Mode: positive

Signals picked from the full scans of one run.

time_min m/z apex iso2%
4.56 154.984 3.3e1 -
4.57 777.219 3.3e1 -
4.58 772.255 5.2e1 -
4.60 632.076 7.6e1 -
4.60 674.107 5.3e1 -
4.60 569.077 3.9e1 -
4.61 528.051 7.6e1 -
4.62 130.007 7.6e1 -
4.63 961.370 4.2e1 -
4.64 141.958 7.5e1 -
4.66 503.183 1.2e2 -
4.66 538.222 3.5e1 -
4.68 219.098 1.3e2 -
4.70 540.245 5.4e1 -
4.71 186.955 6.9e1 -
4.71 783.302 3.6e1 -
4.73 512.198 6.9e1 -
4.73 154.989 3.6e1 -
4.74 102.012 5.4e1 -
4.78 111.984 3.5e1 -
4.79 857.333 3.9e1 -
4.79 128.950 7.4e1 -
4.80 355.112 5.5e1 -
4.80 772.251 4.3e1 -
4.81 575.175 7.5e1 -
4.81 111.981 3.3e1 -
4.88 350.002 1.1e2 -
4.88 1143.202 6.2e1 -
4.88 601.057 5.1e1 -
4.88 439.998 3.7e1 -
4.89 426.154 1.0e2 -
4.89 619.071 9.0e1 -
4.89 413.013 7.7e1 -
4.89 663.114 7.5e1 -
4.89 1043.189 6.9e1 -
4.89 700.627 5.3e1 -
4.89 1423.253 4.9e1 -
4.89 1086.156 4.1e1 -
4.89 1070.157 3.8e1 -
4.89 713.159 3.3e1 -
4.90 987.195 1.6e2 24
4.90 1414.227 1.5e2 -
4.90 392.039 1.5e2 -
4.90 207.287 1.4e2 -
4.90 700.142 1.3e2 -
4.90 436.025 1.2e2 -
4.90 1073.156 1.2e2 -
4.90 1059.143 1.1e2 47
4.90 545.116 1.1e2 -
4.90 503.107 1.0e2 -
4.90 531.106 9.7e1 -
4.90 706.121 9.1e1 -
4.90 1019.215 9.1e1 -
4.90 369.095 8.0e1 -
4.90 1399.212 7.7e1 -
4.90 391.063 7.7e1 -
4.90 373.072 7.7e1 -
4.90 547.137 7.3e1 -
4.90 650.111 6.6e1 -
4.90 412.004 6.6e1 -
4.90 1061.170 5.7e1 -
4.90 1072.140 5.1e1 -
4.90 871.174 5.1e1 -
4.90 1087.139 5.0e1 -
4.90 372.115 4.6e1 -
4.90 1401.240 4.6e1 -
4.90 885.195 4.6e1 -
4.90 731.126 4.5e1 -
4.90 745.076 4.3e1 -
4.90 870.168 4.3e1 -
4.90 1089.151 4.1e1 -
4.90 1036.250 3.9e1 -
4.90 1378.350 3.9e1 -
4.90 803.119 3.6e1 -
4.90 1017.221 3.4e1 -
4.90 1088.158 3.3e1 -
4.90 776.079 3.3e1 -
4.90 1038.263 1.5e2 -
4.90 719.101 1.3e2 -
4.90 1083.165 1.1e2 -
4.90 1413.228 8.3e1 -
4.90 665.124 8.1e1 -
4.90 331.113 8.0e1 -
4.90 575.164 6.5e1 -
4.90 733.079 6.5e1 -
4.90 695.140 5.9e1 -
4.90 147.041 5.6e1 -
4.90 696.163 5.5e1 -
4.90 589.103 4.6e1 -
4.90 1383.276 4.3e1 -
4.90 384.106 3.8e1 -
4.91 513.088 1.5e2 -
4.91 813.144 1.3e2 -
4.91 257.101 4.5e1 -
4.91 179.065 4.3e1 -
4.91 748.088 3.6e1 -
4.92 351.009 7.3e1 -
4.92 413.007 6.9e1 -
4.92 327.066 6.8e1 -
4.92 655.205 3.9e1 -
